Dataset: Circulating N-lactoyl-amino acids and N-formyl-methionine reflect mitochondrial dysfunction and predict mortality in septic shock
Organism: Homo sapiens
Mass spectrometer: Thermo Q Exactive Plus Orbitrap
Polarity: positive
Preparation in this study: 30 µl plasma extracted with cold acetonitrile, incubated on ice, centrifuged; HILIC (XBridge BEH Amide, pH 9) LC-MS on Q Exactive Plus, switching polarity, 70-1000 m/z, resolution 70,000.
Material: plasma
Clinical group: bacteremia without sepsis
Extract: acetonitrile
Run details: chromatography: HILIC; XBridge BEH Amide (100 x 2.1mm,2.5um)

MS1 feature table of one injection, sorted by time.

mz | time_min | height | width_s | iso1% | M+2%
144.066 | 13.52 | 7.0e4 | 388 | - | -
288.196 | 13.52 | 5.2e4 | 126 | - | -
176.962 | 13.54 | 3.0e5 | 113 | - | -
122.060 | 13.54 | 4.9e4 | 100 | - | -
85.028 | 13.54 | 4.0e4 | 114 | - | -
100.039 | 13.57 | 7.7e4 | 467 | - | -
114.066 | 13.65 | 1.5e5 | 17 | - | -
276.921 | 13.65 | 8.6e4 | 199 | - | -
254.939 | 13.65 | 5.6e4 | 108 | - | -
157.975 | 13.65 | 3.6e4 | 125 | - | -
180.087 | 13.67 | 9.3e4 | 206 | - | -
137.133 | 13.70 | 4.3e4 | 118 | - | -
145.050 | 13.70 | 3.2e4 | 89 | - | -
132.075 | 13.78 | 4.6e4 | 129 | - | -
108.044 | 13.81 | 5.1e4 | 148 | - | -
224.965 | 13.83 | 1.1e5 | 72 | - | -
119.086 | 13.89 | 1.9e5 | 154 | - | -
274.932 | 13.89 | 1.1e5 | 78 | - | -
290.906 | 13.89 | 7.9e4 | 75 | - | -
118.069 | 13.89 | 4.8e4 | 484 | - | -
215.093 | 13.92 | 3.9e4 | 117 | - | -
316.979 | 14.00 | 5.1e4 | 94 | - | -
262.077 | 14.00 | 4.5e4 | 57 | - | -
161.024 | 14.03 | 4.0e5 | 68 | - | -
84.044 | 14.03 | 3.8e5 | 173 | 7 | -
209.990 | 14.03 | 1.1e5 | 76 | 14 | -
240.998 | 14.03 | 8.2e4 | 77 | - | -
210.988 | 14.03 | 7.6e4 | 70 | - | -
124.039 | 14.03 | 6.8e4 | 183 | - | -
118.050 | 14.03 | 6.3e4 | 107 | - | -
96.995 | 14.03 | 5.7e4 | 72 | - | -
256.973 | 14.03 | 4.3e4 | 63 | - | -
279.030 | 14.03 | 4.2e4 | 86 | - | -
220.991 | 14.03 | 3.5e4 | 60 | - | -
79.021 | 14.03 | 3.4e4 | 147 | - | -
88.058 | 14.07 | 1.2e5 | 118 | - | -
165.055 | 14.09 | 3.5e4 | 9 | - | -
254.975 | 14.11 | 3.4e5 | 64 | - | -
318.939 | 14.11 | 1.8e5 | 33 | 18 | 12
199.009 | 14.11 | 1.5e5 | 64 | - | -
295.191 | 14.11 | 1.5e5 | 7 | - | -
240.000 | 14.11 | 1.2e5 | 64 | 18 | -
382.200 | 14.11 | 1.1e5 | 54 | 16 | -
126.055 | 14.11 | 1.0e5 | 176 | - | -
174.973 | 14.11 | 9.8e4 | 70 | - | -
317.172 | 14.11 | 7.4e4 | 9 | - | -
501.199 | 14.11 | 5.8e4 | 103 | 30 | -
340.248 | 14.11 | 5.5e4 | 4 | - | -
286.968 | 14.11 | 4.2e4 | 84 | - | -
312.987 | 14.11 | 4.0e4 | 37 | - | -
333.146 | 14.11 | 3.8e4 | 9 | - | -
216.036 | 14.11 | 3.5e4 | 71 | - | -
312.147 | 14.11 | 3.2e4 | 59 | - | -
191.074 | 14.13 | 3.2e5 | 37 | 7 | -
114.066 | 14.13 | 1.6e5 | 29 | - | -
313.983 | 14.13 | 1.5e5 | 33 | 19 | -
259.061 | 14.13 | 1.1e5 | 64 | - | -
167.037 | 14.13 | 1.0e5 | 16 | - | -
247.040 | 14.13 | 7.2e4 | 31 | - | -
101.060 | 14.13 | 5.2e4 | 103 | - | -
136.076 | 14.13 | 5.1e4 | 230 | - | -
311.163 | 14.13 | 4.7e4 | 24 | - | -
317.943 | 14.13 | 4.7e4 | 37 | - | -
528.199 | 14.13 | 4.1e4 | 73 | - | -
143.070 | 14.13 | 4.1e4 | 83 | - | -
99.044 | 14.13 | 4.1e4 | 85 | - | -
129.055 | 14.13 | 3.4e4 | 68 | - | -
131.070 | 14.13 | 3.3e4 | 74 | - | -
229.051 | 14.16 | 5.5e5 | 20 | 6 | 3
231.066 | 14.16 | 4.3e5 | 21 | 7 | -
194.118 | 14.16 | 4.2e5 | 14 | 13 | -
189.058 | 14.16 | 3.3e5 | 30 | 8 | -
165.022 | 14.16 | 1.3e5 | 30 | - | -
134.118 | 14.16 | 7.8e4 | 25 | - | -
409.200 | 14.16 | 6.9e4 | 21 | - | -
245.024 | 14.16 | 6.8e4 | 33 | - | -
113.060 | 14.16 | 3.9e4 | 97 | - | -
219.069 | 14.16 | 3.8e4 | 21 | - | -
334.913 | 14.16 | 3.2e4 | 44 | - | -
338.163 | 14.18 | 7.2e4 | 38 | - | -
185.081 | 14.20 | 9.6e4 | 14 | - | -
299.258 | 14.20 | 7.6e4 | 4 | - | -
221.090 | 14.20 | 3.3e4 | 60 | - | -
172.133 | 14.22 | 1.5e5 | 9 | - | -
217.107 | 14.22 | 8.2e4 | 21 | - | -
192.088 | 14.22 | 5.6e4 | 18 | - | -
202.108 | 14.22 | 5.6e4 | 31 | - | -
109.101 | 14.22 | 5.5e4 | 16 | - | -
155.107 | 14.22 | 4.1e4 | 13 | - | -
265.027 | 14.22 | 3.6e4 | 12 | - | -
339.264 | 14.24 | 2.1e5 | 6 | - | -
126.066 | 14.24 | 1.0e5 | 30 | - | -
223.064 | 14.24 | 8.8e4 | 10 | - | -
108.056 | 14.24 | 7.8e4 | 19 | - | -
135.067 | 14.24 | 6.5e4 | 16 | - | -
186.149 | 14.24 | 6.3e4 | 6 | - | -
297.083 | 14.24 | 5.1e4 | 5 | - | -
95.086 | 14.24 | 4.9e4 | 25 | - | -
161.081 | 14.24 | 3.9e4 | 69 | - | -
316.189 | 14.27 | 1.8e5 | 6 | 17 | -
327.008 | 14.27 | 1.3e5 | 6 | - | -
329.005 | 14.27 | 1.2e5 | 6 | - | -
200.165 | 14.27 | 1.1e5 | 6 | - | -
149.082 | 14.27 | 7.7e4 | 12 | - | -
220.133 | 14.27 | 6.7e4 | 8 | - | -
98.984 | 14.27 | 4.9e4 | 6 | - | -
332.162 | 14.27 | 4.6e4 | 6 | - | -
136.087 | 14.27 | 4.6e4 | 16 | - | -
354.285 | 14.27 | 4.2e4 | 5 | - | -
331.002 | 14.27 | 4.2e4 | 6 | - | -
159.067 | 14.27 | 3.9e4 | 12 | - | -
234.186 | 14.27 | 3.8e4 | 8 | - | -
389.112 | 14.27 | 3.5e4 | 5 | - | -
228.196 | 14.29 | 3.3e5 | 6 | 13 | -
120.056 | 14.29 | 2.4e5 | 16 | - | -
214.180 | 14.29 | 1.3e5 | 6 | - | -
399.251 | 14.29 | 8.2e4 | 5 | - | -
288.004 | 14.29 | 7.2e4 | 43 | - | -
173.082 | 14.29 | 7.0e4 | 10 | - | -
197.989 | 14.29 | 6.6e4 | 47 | - | -
143.118 | 14.29 | 6.4e4 | 10 | - | -
137.071 | 14.29 | 6.3e4 | 18 | - | -
163.076 | 14.29 | 6.1e4 | 8 | - | -
294.207 | 14.29 | 6.1e4 | 5 | - | -
199.170 | 14.29 | 5.5e4 | 9 | - | -
227.176 | 14.29 | 4.6e4 | 13 | - | -
163.098 | 14.29 | 4.3e4 | 14 | - | -
239.128 | 14.29 | 4.2e4 | 5 | - | -
177.077 | 14.29 | 3.2e4 | 22 | - | -
177.055 | 14.29 | 3.2e4 | 5 | - | -
313.144 | 14.31 | 5.1e5 | 12 | 20 | -
149.024 | 14.31 | 4.9e5 | 10 | 9 | -
279.159 | 14.31 | 2.7e5 | 8 | 17 | -
91.054 | 14.31 | 2.1e5 | 14 | - | -
205.086 | 14.31 | 1.5e5 | 9 | - | -
415.212 | 14.31 | 1.4e5 | 8 | 24 | -
134.071 | 14.31 | 1.4e5 | 14 | - | -
432.238 | 14.31 | 1.2e5 | 8 | 30 | -
288.254 | 14.31 | 1.1e5 | 9 | - | -
174.078 | 14.31 | 1.1e5 | 12 | - | -
128.107 | 14.31 | 9.5e4 | 97 | - | -
258.243 | 14.31 | 7.7e4 | 8 | - | -
473.265 | 14.31 | 6.9e4 | 6 | - | -
158.154 | 14.31 | 6.6e4 | 8 | - | -
179.118 | 14.31 | 5.2e4 | 9 | - | -
358.201 | 14.31 | 5.1e4 | 8 | - | -
148.087 | 14.31 | 4.7e4 | 21 | - | -
111.067 | 14.31 | 4.4e4 | 23 | - | -
309.986 | 14.31 | 3.9e4 | 36 | - | -
304.248 | 14.31 | 3.9e4 | 9 | - | -
146.071 | 14.31 | 3.7e4 | 12 | - | -
269.248 | 14.31 | 3.7e4 | 8 | - | -
460.270 | 14.31 | 3.7e4 | 5 | - | -
107.070 | 14.31 | 3.3e4 | 17 | - | -
255.232 | 14.31 | 3.2e4 | 8 | - | -
290.269 | 14.33 | 7.1e5 | 9 | 16 | -
262.238 | 14.33 | 1.1e5 | 8 | - | -
353.266 | 14.33 | 4.9e4 | 9 | - | -
318.300 | 14.35 | 6.6e4 | 10 | - | -
256.264 | 14.37 | 1.2e5 | 9 | - | -
282.279 | 14.37 | 9.6e4 | 9 | - | -
110.071 | 14.42 | 2.5e5 | 61 | 6 | -
125.107 | 14.42 | 1.6e5 | 8 | - | -
217.083 | 14.42 | 5.0e4 | 16 | - | -
381.298 | 14.42 | 4.9e4 | 8 | - | -
198.185 | 14.42 | 3.6e4 | 13 | - | -
431.165 | 14.42 | 3.3e4 | 87 | - | -
142.123 | 14.44 | 1.1e5 | 19 | - | -
258.279 | 14.44 | 9.8e4 | 9 | - | -
188.176 | 14.44 | 7.7e4 | 49 | - | -
230.248 | 14.44 | 5.8e4 | 6 | - | -
125.082 | 14.44 | 3.9e4 | 18 | - | -
628.195 | 14.44 | 3.5e4 | 8 | - | -
353.027 | 14.44 | 3.3e4 | 41 | - | -
172.170 | 14.46 | 6.5e4 | 6 | - | -
156.138 | 14.46 | 5.6e4 | 14 | - | -
122.097 | 14.48 | 6.5e5 | 6 | 9 | -
235.061 | 14.48 | 3.3e4 | 108 | - | -
263.056 | 14.50 | 2.0e5 | 82 | - | -
274.274 | 14.50 | 1.7e5 | 6 | - | -
261.077 | 14.50 | 1.2e5 | 62 | - | -
297.022 | 14.50 | 7.8e4 | 58 | - | -
278.903 | 14.50 | 5.3e4 | 116 | - | -
287.092 | 14.50 | 4.4e4 | 70 | - | -
218.937 | 14.50 | 3.8e4 | 139 | - | -
338.342 | 14.50 | 3.2e4 | 9 | - | -
281.049 | 14.52 | 3.7e5 | 56 | - | -
263.038 | 14.52 | 1.4e5 | 52 | - | -
361.020 | 14.52 | 3.8e4 | 48 | - | -
246.243 | 14.55 | 2.7e5 | 6 | 15 | -
242.973 | 14.55 | 4.6e4 | 49 | - | -
218.212 | 14.59 | 6.7e4 | 6 | - | -
139.123 | 14.61 | 1.1e5 | 9 | - | -
224.095 | 14.65 | 1.7e5 | 53 | - | -
216.099 | 14.65 | 5.1e4 | 10 | - | -
291.087 | 14.65 | 4.1e4 | 65 | - | -
395.920 | 14.65 | 3.6e4 | 39 | - | -
359.125 | 14.68 | 3.6e5 | 68 | - | -
430.162 | 14.68 | 1.6e5 | 81 | - | -
304.300 | 14.68 | 1.6e5 | 6 | 20 | -
